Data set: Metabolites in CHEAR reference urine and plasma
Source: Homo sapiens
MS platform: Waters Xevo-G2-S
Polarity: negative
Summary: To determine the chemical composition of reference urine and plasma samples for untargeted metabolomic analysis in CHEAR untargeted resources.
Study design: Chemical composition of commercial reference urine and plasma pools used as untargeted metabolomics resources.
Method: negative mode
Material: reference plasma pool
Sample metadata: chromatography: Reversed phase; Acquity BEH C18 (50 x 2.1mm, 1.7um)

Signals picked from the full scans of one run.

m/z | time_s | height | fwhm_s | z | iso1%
473.001 | 443 | 2.0e3 | 16 | - | -
206.965 | 443 | 2.0e3 | 8 | - | -
152.896 | 444 | 5.6e3 | 11 | - | -
274.977 | 444 | 2.4e3 | 8 | - | -
305.004 | 444 | 2.3e3 | 13 | - | -
306.995 | 444 | 2.2e3 | 8 | - | -
354.990 | 444 | 2.1e3 | 7 | - | -
335.005 | 444 | 2.1e3 | 7 | - | -
262.995 | 444 | 2.0e3 | 10 | - | -
344.833 | 444 | 2.0e3 | 5 | - | -
466.775 | 444 | 1.9e3 | 27 | - | -
196.888 | 445 | 8.4e3 | 20 | - | -
346.017 | 445 | 4.1e3 | 17 | - | -
369.001 | 445 | 2.3e3 | 28 | - | -
593.864 | 445 | 2.3e3 | 5 | - | -
106.041 | 445 | 2.2e3 | 79 | - | -
688.980 | 445 | 2.1e3 | 7 | - | -
547.010 | 445 | 2.0e3 | 12 | - | -
343.959 | 446 | 1.3e4 | 8 | - | -
577.898 | 446 | 5.8e3 | 33 | - | -
343.907 | 446 | 3.2e3 | 7 | - | -
352.996 | 446 | 3.1e3 | 19 | - | -
403.008 | 446 | 2.1e3 | 11 | - | -
340.006 | 448 | 5.0e3 | 6 | - | -
689.005 | 448 | 3.3e3 | 13 | - | -
475.009 | 448 | 2.2e3 | 7 | - | -
339.004 | 449 | 4.8e3 | 28 | - | -
196.878 | 449 | 4.4e3 | 14 | - | -
135.971 | 449 | 3.1e3 | 55 | - | -
316.048 | 449 | 2.9e3 | 6 | - | -
274.996 | 449 | 2.2e3 | 16 | - | -
454.998 | 449 | 2.1e3 | 8 | - | -
786.999 | 449 | 2.0e3 | 11 | - | -
349.003 | 450 | 6.4e3 | 26 | - | -
312.842 | 450 | 2.7e3 | 8 | - | -
346.844 | 450 | 2.3e3 | 8 | - | -
336.998 | 450 | 2.2e3 | 10 | - | -
463.954 | 450 | 2.2e3 | 4 | - | -
247.001 | 450 | 2.1e3 | 6 | - | -
323.001 | 450 | 2.0e3 | 9 | - | -
315.005 | 451 | 4.0e3 | 22 | - | -
358.998 | 451 | 2.9e3 | 8 | - | -
495.993 | 451 | 2.1e3 | 13 | - | -
399.001 | 451 | 2.1e3 | 14 | - | -
489.926 | 451 | 2.0e3 | 18 | - | -
264.989 | 452 | 3.0e3 | 7 | - | -
176.962 | 452 | 2.8e3 | 24 | - | -
689.025 | 452 | 2.7e3 | 9 | - | -
260.996 | 452 | 2.6e3 | 11 | - | -
381.005 | 452 | 2.6e3 | 6 | - | -
340.999 | 453 | 4.4e3 | 14 | - | -
334.987 | 453 | 2.9e3 | 9 | - | -
232.985 | 453 | 2.8e3 | 21 | - | -
178.983 | 453 | 2.5e3 | 14 | - | -
452.999 | 453 | 2.4e3 | 13 | - | -
451.009 | 453 | 2.0e3 | 9 | - | -
226.918 | 454 | 4.0e3 | 5 | - | -
268.989 | 454 | 2.7e3 | 7 | - | -
353.013 | 454 | 2.4e3 | 17 | - | -
263.000 | 454 | 2.1e3 | 7 | - | -
225.000 | 454 | 2.0e3 | 5 | - | -
330.856 | 455 | 6.1e3 | 7 | - | -
350.999 | 455 | 3.1e3 | 13 | - | -
186.934 | 455 | 2.7e3 | 12 | - | -
343.891 | 455 | 2.3e3 | 29 | - | -
431.009 | 455 | 2.2e3 | 21 | - | -
328.984 | 455 | 2.1e3 | 10 | - | -
434.997 | 455 | 2.0e3 | 11 | - | -
419.001 | 455 | 2.0e3 | 13 | - | -
524.954 | 455 | 1.9e3 | 5 | - | -
450.989 | 455 | 1.9e3 | 18 | - | -
529.952 | 456 | 3.8e3 | 7 | - | -
256.016 | 456 | 3.4e3 | 34 | - | -
210.925 | 456 | 2.8e3 | 9 | - | -
284.996 | 456 | 2.5e3 | 10 | - | -
226.973 | 456 | 1.9e3 | 19 | - | -
371.011 | 456 | 1.9e3 | 7 | - | -
340.992 | 457 | 4.5e3 | 13 | - | -
627.933 | 457 | 2.4e3 | 22 | - | -
240.988 | 457 | 2.0e3 | 20 | - | -
417.006 | 457 | 2.0e3 | 14 | - | -
301.009 | 458 | 4.1e3 | 11 | - | -
220.986 | 458 | 2.5e3 | 24 | - | -
316.039 | 458 | 2.3e3 | 11 | - | -
305.000 | 458 | 2.1e3 | 7 | - | -
285.004 | 458 | 2.0e3 | 12 | - | -
194.931 | 459 | 1.1e4 | 11 | - | -
248.856 | 459 | 7.0e3 | 18 | - | -
278.894 | 459 | 2.8e3 | 17 | - | -
134.866 | 459 | 2.7e3 | 39 | - | -
337.005 | 459 | 2.0e3 | 10 | - | -
495.014 | 459 | 1.9e3 | 25 | - | -
338.993 | 460 | 9.2e3 | 13 | - | -
342.998 | 460 | 4.4e3 | 11 | - | -
276.853 | 460 | 3.8e3 | 17 | - | -
341.009 | 460 | 3.2e3 | 24 | - | -
264.995 | 460 | 3.0e3 | 28 | - | -
176.936 | 460 | 3.0e3 | 28 | - | -
343.906 | 460 | 2.8e3 | 24 | - | -
252.990 | 460 | 2.6e3 | 13 | - | -
